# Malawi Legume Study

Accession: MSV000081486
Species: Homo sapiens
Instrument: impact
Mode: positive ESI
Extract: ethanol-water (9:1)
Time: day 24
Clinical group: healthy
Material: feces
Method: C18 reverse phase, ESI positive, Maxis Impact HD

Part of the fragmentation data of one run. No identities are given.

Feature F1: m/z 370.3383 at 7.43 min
86.0969 37
132.0824 5
132.1038 100
133.1052 9
148.0119 5
175.1516 3
239.2348 4
325.3331 3
370.3396 13

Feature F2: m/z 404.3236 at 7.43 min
85.1026 4
95.0929 8
119.0774 4
120.0824 63
121.0651 4
131.0459 3
138.0793 5
149.0629 5
149.1398 4
166.0030 4
166.0896 100
167.0885 6
183.2122 4
227.1256 5
331.1626 4
349.0199 5
391.1994 4
402.3097 5
404.3234 20

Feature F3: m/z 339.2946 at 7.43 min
76.0392 10
85.0618 4
86.0993 5
96.0924 4
111.1206 5
122.1097 5
175.1488 5
182.1499 4
185.0840 5
212.1125 7
221.9704 4
225.2608 4
280.1288 5
281.8509 5
337.0590 4
337.1097 100
337.1788 4
337.1999 5
337.2405 3
337.2705 5
339.2935 19

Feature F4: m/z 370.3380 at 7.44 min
86.0973 90
95.0894 6
107.0881 6
132.0700 8
132.1047 100
133.1057 12
139.1120 4
161.1335 4
167.0723 5
175.1563 5
180.9602 4
209.0855 4
216.9832 4
233.2321 5
301.1944 4
305.2746 5
333.2855 4
337.1736 6
338.2153 4
354.3816 6
355.0684 4
370.3391 41

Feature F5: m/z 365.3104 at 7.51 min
141.0307 10
152.8806 6
168.0454 8
168.0650 6
245.2391 9
260.1776 5
266.1152 4
280.9860 4
291.1083 6
326.9903 5
334.3435 5
347.2657 4
363.0692 4
363.1574 4
363.2901 14
365.3132 100

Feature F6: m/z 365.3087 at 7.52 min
90.9795 6
101.0578 5
123.0400 3
151.0628 3
158.9639 3
168.0434 3
179.1552 4
182.9259 4
190.1000 3
323.1879 4
365.3109 100

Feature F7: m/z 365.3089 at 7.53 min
90.9820 5
105.0361 2
144.0764 4
158.9828 5
159.0681 4
165.1723 3
175.1273 2
179.1142 4
183.0543 3
184.8997 3
185.0427 2
211.2034 2
213.8536 3
226.9535 4
233.0306 2
251.0970 2
294.2015 4
363.1975 2
363.2958 12
363.3888 4
365.3093 100

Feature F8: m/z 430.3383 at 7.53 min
87.9591 5
97.0682 5
107.0480 7
120.0834 35
123.0435 7
123.1187 6
131.0534 7
158.9666 19
166.0564 7
166.0900 100
167.0917 5
177.0454 4
200.8582 5
202.0304 8
225.1233 5
385.3389 5
394.4051 8
427.3470 11
428.2156 5
428.3179 12
428.3543 26
430.3442 19

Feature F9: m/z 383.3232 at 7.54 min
109.0963 8
118.0898 9
165.0956 6
167.0253 8
167.0539 6
182.0720 7
193.0896 7
217.1254 7
237.1212 8
238.1374 6
253.1000 8
253.1405 6
261.1104 7
289.8693 7
299.2521 6
321.2078 7
321.3251 6
325.1288 7
325.1767 8
338.3329 5
381.3387 7
383.3205 100

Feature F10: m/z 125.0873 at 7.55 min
83.0617 9
84.9616 8
107.0494 8
115.9708 6
116.9741 7
123.0915 7
125.0864 100

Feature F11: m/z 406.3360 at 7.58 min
109.1003 8
120.0853 12
121.0861 9
123.1170 11
125.0274 7
162.9995 7
166.0835 17
184.0701 6
195.9826 7
234.8833 7
257.9849 5
345.2258 8
360.1656 6
404.1160 9
406.3356 100

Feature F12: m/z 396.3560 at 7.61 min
83.0870 11
86.0973 90
87.9801 6
104.0093 4
124.0898 5
132.1058 100
133.1104 5
135.1186 5
139.1498 7
168.0352 5
177.1125 5
184.0779 7
195.0097 7
238.9174 5
265.2650 8
301.2487 6
318.9968 8
339.2063 5
350.3512 8
351.1707 7
352.3716 6
396.3563 41

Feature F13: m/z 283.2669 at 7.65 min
80.9480 52
95.0873 50
97.1009 60
107.0936 38
111.0802 40
111.1171 40
125.1318 55
144.1118 60
163.1256 59
163.1469 41
167.1483 45
168.0296 38
181.1635 88
185.1617 100
197.0794 43
199.1741 38
223.1261 66
231.1369 47
247.2005 41
247.2422 72
252.1331 83
264.1271 52

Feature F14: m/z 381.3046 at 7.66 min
83.0607 4
83.0893 4
109.1042 5
127.1056 5
136.0491 5
172.0966 5
184.0808 6
215.0029 5
233.1584 4
242.1412 4
275.1261 4
277.1106 6
322.9104 4
336.2345 4
338.2323 5
338.3040 11
338.3456 6
363.1899 7
363.3282 7
366.0377 6
379.2288 5
381.3026 100

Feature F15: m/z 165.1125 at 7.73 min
83.0621 4
124.0894 100
125.0908 15
128.9637 5
165.1163 46

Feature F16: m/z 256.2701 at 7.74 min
103.0550 4
109.1048 5
131.1119 5
174.0709 9
182.1566 7
186.1828 6
256.2671 100

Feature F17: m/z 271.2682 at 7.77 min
85.1040 100
95.0886 56
142.9502 37
148.0871 50
149.1066 44
156.1459 44
204.9892 58
213.0981 37
230.1414 71
258.8314 40

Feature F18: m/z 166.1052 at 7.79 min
82.0665 4
107.0632 3
107.9740 3
108.0464 3
124.0886 74
125.0706 11
126.0533 2
133.9833 3
148.0959 7
149.0863 3
166.1017 100

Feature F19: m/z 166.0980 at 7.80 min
81.0425 5
83.0566 6
98.0716 6
107.0736 4
121.0691 3
124.0904 68
125.0739 5
126.0801 4
143.9864 8
149.0867 4
151.0162 3
166.1017 100

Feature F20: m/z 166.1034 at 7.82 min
84.0444 3
107.0589 4
123.9883 7
124.0899 79
125.0732 5
125.0912 8
143.9991 6
148.0909 9
150.0678 5
164.1117 5
166.1001 100

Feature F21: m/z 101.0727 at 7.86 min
83.0815 14
101.0739 100

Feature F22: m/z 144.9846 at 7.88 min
85.0394 4
87.0229 5
103.0506 6
103.9708 8
121.9686 100
123.9703 11
130.0345 4
131.9636 4
144.9863 13

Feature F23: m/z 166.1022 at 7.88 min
83.0616 3
84.0562 3
85.0416 5
114.1120 4
124.0904 82
125.0704 7
125.0986 9
127.9857 3
148.0969 4
151.0169 3
166.1023 100

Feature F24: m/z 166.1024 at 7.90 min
83.0611 4
84.0421 2
107.0634 6
120.0610 2
120.0952 3
121.0532 2
123.0942 4
123.8385 4
123.9297 3
124.0886 63
125.0759 12
125.0915 8
126.0535 3
126.0810 4
148.0887 6
166.1015 100

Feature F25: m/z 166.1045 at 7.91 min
81.0431 5
82.0614 3
83.0660 4
84.0461 4
120.0829 3
124.0616 4
124.0891 57
125.0694 4
126.0604 3
144.1784 3
148.0888 3
149.0930 2
150.0678 5
151.0509 3
166.1016 100

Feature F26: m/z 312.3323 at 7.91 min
88.0790 6
101.0222 5
111.0442 8
123.0490 6
149.0597 7
169.0346 7
174.0333 6
223.0920 4
245.8457 6
254.0569 14
254.1029 5
255.1556 10
268.2722 5
268.8572 5
270.0079 6
270.2923 13
271.2863 9
293.1834 5
312.3306 100

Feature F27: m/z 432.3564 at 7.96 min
95.0893 3
101.0734 4
120.0839 41
136.0744 5
157.0946 6
166.0906 100
167.0925 9
168.0900 3
169.0887 3
187.0482 4
195.0751 3
226.9549 21
228.9581 4
233.0281 5
294.9361 3
311.3072 8
320.8771 6
325.8364 3
375.2632 5
386.3516 4
429.3459 4
430.3594 6

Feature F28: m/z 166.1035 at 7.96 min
81.0301 4
85.0393 3
107.0625 10
108.0663 6
124.0329 4
124.0900 64
125.0730 2
125.0886 5
126.0852 2
140.0884 2
142.9685 4
148.0921 14
157.0833 5
166.1018 100

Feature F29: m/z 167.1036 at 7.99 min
84.0483 8
85.0391 4
86.0609 4
121.0946 4
122.0716 6
123.0793 5
124.0892 100
125.0859 11
127.0566 5
167.1018 20

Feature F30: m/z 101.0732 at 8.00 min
83.0857 19
90.9502 5
101.0726 100

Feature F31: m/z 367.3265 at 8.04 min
97.0662 2
123.0494 3
124.0896 3
137.0560 2
137.9699 3
151.1165 4
176.9800 4
177.1196 4
184.8988 2
196.1053 3
197.0797 4
205.1647 3
243.1015 3
249.2015 4
269.1335 3
296.1162 3
331.1119 3
353.2727 3
353.3399 3
365.1456 35
365.2047 7
367.3251 100

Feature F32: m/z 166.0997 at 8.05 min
81.0458 3
82.0664 3
83.0602 3
108.9987 3
123.0803 3
124.0890 71
125.0734 7
147.0953 2
150.0705 3
151.0100 4
166.1022 100

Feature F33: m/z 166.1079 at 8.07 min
83.0628 3
84.0502 6
110.0721 3
111.0664 3
124.0893 100
125.0707 10
148.0430 4
148.0716 4
148.0938 9
150.0682 4
152.0467 3

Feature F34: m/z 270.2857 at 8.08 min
84.0699 5
111.1183 4
124.0775 6
133.9965 4
140.9788 4
148.0908 5
170.0754 5
184.8873 4
194.1463 5
198.1256 5
212.1192 5
230.1437 23
232.0708 5
236.8575 6
240.1161 7
270.2862 100

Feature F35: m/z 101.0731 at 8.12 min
83.0871 29
89.0020 8
101.0733 100

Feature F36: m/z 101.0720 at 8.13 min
97.0117 6
98.0111 6
101.0717 100

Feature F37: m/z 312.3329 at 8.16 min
99.0446 6
118.0901 8
123.0475 6
123.0922 11
149.0644 6
155.0643 6
157.0589 11
177.1303 8
184.8908 16
185.8953 6
197.0899 7
213.1186 5
242.8551 8
242.9170 5
251.0711 8
269.8889 4
270.2835 15
280.1240 5
286.1443 4
293.2138 7
310.2901 5
312.3364 100

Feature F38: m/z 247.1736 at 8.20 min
124.0381 6
124.0898 100
125.0946 6
131.0414 5
148.0897 5
159.0079 6
163.0865 5
163.1043 8
165.1184 13
170.8055 9
190.0684 5
190.0900 8
201.0326 7
206.8319 5
207.1279 7
230.1373 6
247.1703 15

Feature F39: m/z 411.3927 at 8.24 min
99.1197 6
109.1038 100
110.1073 11
126.0658 6
127.1154 22
128.1166 8
167.0960 7
184.8932 5
190.1708 6
216.9287 4
218.8706 5
224.1373 7
263.9854 5
326.8448 7
365.2402 4
369.0843 5
369.2412 5
393.3770 5
395.3082 5
409.1960 5
409.2276 5
409.3184 7

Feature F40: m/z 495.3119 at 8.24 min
90.9787 4
95.0893 5
99.0807 5
104.1126 5
121.0673 7
143.1117 11
155.0147 8
177.1281 4
184.0756 5
184.8920 7
207.1910 9
220.9517 8
242.8639 9
283.1228 6
298.9334 5
315.0720 5
339.2848 5
346.7994 4
474.9540 4
479.2950 4
493.4432 6
495.3089 100

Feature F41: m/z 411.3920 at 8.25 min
80.0919 6
80.9486 4
84.0834 4
108.9229 4
109.1038 100
110.1050 12
125.1348 7
127.1152 11
200.1066 4
211.0457 4
213.0019 4
223.1075 7
230.0907 5
245.1144 4
248.9927 5
267.2743 10
276.1371 5
280.1672 4
341.1093 4
343.1956 5
353.1623 6
353.3391 4

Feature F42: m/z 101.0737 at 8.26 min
83.0875 14
99.0124 6
101.0726 100

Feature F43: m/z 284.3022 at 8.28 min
80.9476 8
83.0886 4
84.0816 3
89.0625 4
111.1208 6
120.1414 3
158.9689 7
183.1807 5
201.1299 5
211.1280 3
216.9274 8
239.1465 6
261.9008 6
262.0705 4
265.2664 5
266.2894 3
282.2798 6
284.3012 100

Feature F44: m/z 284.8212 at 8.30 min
83.0864 52
84.0846 76
90.9749 70
130.1312 44
135.1165 38
137.0653 64
162.0632 44
165.0165 42
218.0885 42
221.8673 44
233.9018 46
235.8999 44
247.2536 64
261.9133 50
265.2626 42
266.2867 72
268.1281 46
270.1354 100
279.9432 80
281.9057 40
283.2100 58
283.2805 56

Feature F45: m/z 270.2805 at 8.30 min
132.9907 60
147.1248 67
148.0134 58
157.0442 51
168.0499 44
184.8972 63
186.1848 58
187.1068 40
188.0756 40
213.1197 56
228.1656 49
230.1328 98
256.1258 100

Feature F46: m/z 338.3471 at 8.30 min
97.1043 16
98.0722 14
111.0674 23
111.0870 18
121.1050 16
125.0992 23
139.1114 24
143.8766 20
146.0898 29
169.0310 20
176.0877 18
184.8826 21
188.1246 19
196.1793 17
205.0935 19
242.8508 17
250.0945 19
298.3205 22
321.3181 55
322.3296 35
335.1673 15
338.3472 100

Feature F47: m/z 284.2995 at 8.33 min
80.9548 77
81.0692 63
90.9802 100
123.1184 93
148.0996 80
149.1310 90
212.2403 70
220.8761 97
228.9086 67
253.1318 60
256.0676 77
268.1451 57
268.9706 53

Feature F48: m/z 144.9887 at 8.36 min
85.0399 7
104.0451 12
121.9701 100
123.9683 3
131.9645 13
144.9868 26

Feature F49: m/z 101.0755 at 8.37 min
92.2609 7
101.0739 100

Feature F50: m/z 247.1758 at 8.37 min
83.0609 5
101.0665 7
107.9701 5
123.0852 4
124.0896 100
125.0891 10
147.9829 4
148.0619 7
148.0952 11
166.1155 7
189.0972 5
191.1487 4
205.1176 5
206.1540 7

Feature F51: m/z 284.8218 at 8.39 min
80.9484 50
95.0903 57
97.1047 50
132.9929 52
152.0950 65
169.0345 35
173.1108 100
189.0472 54
213.1601 54
216.9275 76
218.8665 37
235.8962 39
235.9283 43
251.9225 37
261.8487 48
265.2491 37
267.1697 41
279.9163 67
283.1621 39

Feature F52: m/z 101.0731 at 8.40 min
83.0894 7
90.0057 4
101.0734 100

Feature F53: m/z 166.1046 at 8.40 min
84.0462 5
120.0878 3
124.0896 100
148.0878 7
150.0818 3
166.1029 85

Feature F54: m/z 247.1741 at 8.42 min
102.0938 3
124.0904 100
125.0867 5
148.0901 11
165.1224 6
166.1155 3
176.1306 3
189.1182 9
202.1509 4
207.1337 5
247.1728 15

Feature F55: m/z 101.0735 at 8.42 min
83.0869 4
101.0732 100

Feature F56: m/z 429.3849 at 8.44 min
90.9800 38
97.1024 9
107.9567 10
131.1099 10
133.1079 7
140.0732 8
141.0622 9
158.9695 19
168.0411 8
177.1376 14
199.1538 7
226.9590 40
227.9631 10
234.1615 8
303.2786 8
346.8003 7
369.0010 8
375.2278 8
388.7721 15
427.2406 16
427.3192 72
429.3857 100

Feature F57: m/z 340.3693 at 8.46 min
125.0161 7
152.1475 7
156.1409 5
211.0952 4
227.9607 4
230.8704 6
270.3237 4
275.7896 6
279.1632 7
287.3427 4
294.1497 5
301.1474 4
338.1881 4
338.3022 6
340.3686 100

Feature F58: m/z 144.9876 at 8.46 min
104.0480 5
121.9692 100
123.9673 9
129.0316 4
131.9634 15
132.9656 5
144.9843 28

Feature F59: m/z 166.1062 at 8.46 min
81.0410 3
83.0640 5
84.0441 4
123.0961 3
124.0898 100
125.0882 15
126.0746 4
148.0934 7
149.0781 5

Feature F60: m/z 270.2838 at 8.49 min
124.0882 13
135.0117 10
137.0483 4
148.0850 5
158.1529 8
169.7932 6
230.0796 5
230.1418 22
231.1422 8
270.2820 100

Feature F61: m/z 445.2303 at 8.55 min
80.9461 19
90.9751 42
117.0676 26
123.0393 24
126.0280 18
162.0444 18
184.8901 32
195.9767 29
216.0500 22
221.1330 18
225.9635 18
237.2025 19
264.9309 22
298.0226 18
314.9938 22
324.8060 20
336.0934 20
373.1321 28
389.0910 23
400.2363 18
443.3392 100
443.4310 29

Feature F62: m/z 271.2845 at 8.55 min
80.9441 20
98.0989 20
108.0924 33
109.8944 23
137.0561 26
137.0934 24
148.0897 28
159.0663 22
170.0733 23
170.0927 18
205.9732 17
212.1603 23
213.1037 19
214.0922 17
224.0379 25
229.1272 23
230.1414 100
231.1047 29
231.1395 41
269.1361 20
271.2811 99

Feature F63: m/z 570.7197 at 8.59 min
81.0316 15
99.0830 11
100.1155 10
157.1074 10
184.9015 9
186.1261 10
197.0794 10
197.1348 9
302.2196 10
302.7394 13
305.8799 10
329.1584 12
331.2134 13
351.2134 9
380.2482 11
414.7673 9
487.3272 10
511.2437 9
566.4739 10
567.3661 9
568.5818 19
570.7189 100
